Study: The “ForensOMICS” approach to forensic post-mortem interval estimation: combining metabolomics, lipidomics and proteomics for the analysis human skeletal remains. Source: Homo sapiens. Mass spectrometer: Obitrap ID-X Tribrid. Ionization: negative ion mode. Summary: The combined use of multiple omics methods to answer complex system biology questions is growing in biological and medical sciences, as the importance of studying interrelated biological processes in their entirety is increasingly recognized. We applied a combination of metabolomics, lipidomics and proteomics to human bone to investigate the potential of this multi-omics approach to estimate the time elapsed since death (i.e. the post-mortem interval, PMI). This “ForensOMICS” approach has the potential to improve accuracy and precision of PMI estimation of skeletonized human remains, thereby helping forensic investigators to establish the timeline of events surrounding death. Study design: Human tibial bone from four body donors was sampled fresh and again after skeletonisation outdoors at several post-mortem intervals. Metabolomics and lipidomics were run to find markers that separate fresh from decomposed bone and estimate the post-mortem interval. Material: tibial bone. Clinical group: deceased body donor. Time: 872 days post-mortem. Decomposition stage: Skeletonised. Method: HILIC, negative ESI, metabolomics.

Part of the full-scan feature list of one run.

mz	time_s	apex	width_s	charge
907.722	495	1.3e5	9	-
1002.692	495	1.2e5	32	-
879.549	495	1.1e5	4	-
899.638	495	1.0e5	6	1
622.540	495	9.5e4	5	-
643.374	495	8.9e4	34	-
867.548	495	8.1e4	6	-
1069.865	495	6.9e4	4	1
861.644	495	6.3e4	7	-
936.543	495	4.9e4	4	-
881.633	495	2.2e5	25	-
795.559	495	2.2e5	5	1
897.628	495	2.2e5	4	-
732.438	495	1.8e5	98	-
896.650	495	1.2e5	5	-
929.700	495	1.1e5	19	-
1183.949	495	1.1e5	3	1
879.616	495	1.0e5	20	-
853.599	495	9.7e4	21	-
1081.865	495	8.3e4	3	1
885.565	495	6.7e4	4	1
1040.737	495	6.4e4	5	-
1196.953	495	6.0e4	4	-
873.566	495	5.8e4	3	-
853.639	495	5.2e4	5	-
786.572	495	4.9e4	7	-
826.566	495	4.7e4	5	-
942.670	496	8.0e4	18	-
773.567	496	6.6e4	5	-
960.750	496	6.1e4	6	-
953.761	496	5.4e4	7	1
885.651	496	4.8e4	17	-
599.327	496	4.4e4	8	-
899.581	497	2.7e5	6	-
844.597	497	1.4e5	5	-
1167.919	497	1.4e5	6	1
902.641	497	1.1e5	15	-
1074.749	497	1.0e5	30	-
827.638	497	6.3e4	8	-
968.576	497	5.9e4	7	-
939.599	497	5.9e4	7	-
940.604	497	5.6e4	4	-
821.572	498	1.9e5	5	1
933.583	498	1.2e5	4	1
948.660	498	9.7e4	5	-
744.605	498	8.0e4	3	-
967.569	498	5.8e4	12	-
1034.716	498	2.3e5	19	-
823.588	498	1.5e5	8	1
781.580	498	1.4e5	6	1
757.678	498	1.3e5	6	-
1063.728	498	1.1e5	35	-
962.557	498	1.1e5	7	-
877.590	498	9.6e4	6	1
909.703	498	7.5e4	5	-
828.641	498	6.1e4	6	-
758.670	498	5.8e4	6	-
861.574	498	5.7e4	4	-
1196.785	498	5.3e4	4	-
1029.540	498	4.7e4	4	-
473.398	499	2.5e5	5	1
848.628	499	1.0e5	22	-
743.602	499	1.0e5	6	-
793.594	499	8.0e4	5	1
770.620	499	7.1e4	12	-
985.613	499	9.9e4	6	1
907.648	500	1.7e5	27	-
852.655	500	1.8e5	4	1
795.632	500	1.4e5	5	1
997.769	500	7.9e4	7	1
931.646	500	7.2e4	6	-
848.584	500	6.1e4	15	-
779.565	500	5.5e4	6	-
860.623	500	5.0e4	7	-
921.583	500	4.2e4	3	-
1122.898	501	2.1e5	5	-
789.708	501	1.5e5	4	-
1193.934	501	1.4e5	3	1
1088.756	501	1.1e5	5	-
891.692	501	9.8e4	5	1
916.695	501	5.6e4	5	-
904.606	501	4.7e4	3	-
823.663	501	4.5e4	11	-
953.726	502	1.7e5	5	-
849.606	502	1.7e5	6	-
862.640	502	1.3e5	6	-
789.553	502	1.1e5	4	-
787.606	502	9.7e4	6	-
753.547	502	8.7e4	8	-
828.599	502	8.4e4	4	-
1069.809	502	6.1e4	16	-
913.606	502	4.7e4	5	-
1037.710	502	1.1e5	14	-
845.628	502	1.1e5	7	1
783.390	502	9.9e4	5	-
965.611	503	8.7e4	5	-
930.710	503	7.6e4	8	-
1044.705	503	6.1e4	4	-
1056.739	503	8.2e4	22	-
959.598	503	7.6e4	6	-
1101.853	503	4.2e4	3	-
1065.738	504	8.7e4	21	-
813.606	504	8.7e4	7	1
861.606	504	7.5e4	10	-
794.612	504	6.9e4	6	-
1183.950	504	4.8e4	3	1
968.685	504	4.2e4	5	-
878.663	504	2.7e5	9	-
882.635	504	1.3e5	24	-
954.731	504	1.2e5	6	-
759.575	504	1.0e5	17	-
929.671	504	1.0e5	7	1
1127.715	504	8.6e4	8	-
870.639	504	8.5e4	4	-
922.662	504	8.0e4	12	-
1026.746	504	7.9e4	7	-
935.716	504	6.9e4	5	-
655.494	504	6.8e4	5	-
912.600	504	5.9e4	8	-
867.549	504	4.9e4	4	-
854.597	504	4.5e4	5	-
869.634	505	8.3e4	8	-
961.551	505	1.3e5	7	1
878.590	505	5.9e4	6	-
876.659	505	5.6e4	3	-
899.581	506	2.5e5	5	-
864.660	506	1.0e5	6	-
890.671	506	1.0e5	4	-
820.629	506	6.0e4	4	-
763.353	506	4.4e4	4	-
826.604	507	2.6e5	7	1
744.552	507	1.9e5	4	1
598.539	507	1.5e5	5	1
908.726	507	7.9e4	10	-
948.663	507	7.2e4	5	-
1003.774	507	5.6e4	13	-
755.545	507	5.1e4	6	-
778.585	507	4.6e4	7	-
895.646	507	1.6e5	6	-
1055.734	507	1.5e5	36	-
847.581	507	8.0e4	12	-
795.932	507	7.5e4	4	-
1066.745	507	6.8e4	8	-
887.591	507	6.8e4	4	-
780.565	507	6.5e4	7	-
928.675	507	6.2e4	19	-
782.614	507	6.2e4	5	-
1029.539	507	5.5e4	4	-
648.369	507	5.2e4	16	-
779.566	507	4.9e4	11	-
568.529	508	1.5e5	5	1
903.604	508	9.5e4	5	1
675.389	508	5.8e4	9	-
1121.895	508	2.5e5	6	-
925.596	508	2.4e5	6	1
987.566	508	1.3e5	5	1
1123.899	508	9.6e4	13	-
760.577	508	6.4e4	20	-
993.585	508	5.3e4	11	-
849.678	508	4.4e4	5	-
931.683	509	1.5e5	5	-
847.664	509	7.4e4	6	1
842.652	509	1.2e5	4	-
793.580	509	1.2e5	7	-
757.560	509	1.0e5	7	1
906.668	509	1.0e5	14	-
930.684	509	7.3e4	2	-
974.680	509	5.6e4	13	-
1055.554	509	5.0e4	4	-
841.650	510	1.2e5	4	-
681.509	510	1.0e5	10	1
876.623	510	7.4e4	12	-
368.245	510	4.3e4	22	-
1039.737	511	1.2e5	70	1
819.597	511	8.4e4	10	1
794.582	511	6.3e4	4	-
897.661	511	5.8e4	6	1
1053.812	511	5.8e4	13	-
862.641	512	1.4e5	11	-
1081.720	512	5.5e4	22	-
1067.751	512	4.6e4	11	-
977.688	512	2.5e5	33	-
741.565	512	1.6e5	9	1
883.645	512	1.6e5	15	-
929.682	512	1.1e5	11	-
767.572	512	9.8e4	11	-
802.627	512	9.5e4	5	-
746.591	512	7.2e4	7	-
885.657	512	6.8e4	7	-
1075.834	512	6.7e4	17	-
687.429	512	6.3e4	30	-
754.549	512	5.9e4	16	-
1069.817	512	5.4e4	11	-
599.327	512	4.8e4	24	-
653.491	513	5.1e4	5	-
663.518	513	5.8e4	6	-
1024.734	514	2.7e5	33	-
840.626	514	2.2e5	7	-
801.625	514	2.0e5	6	-
852.655	514	1.9e5	6	1
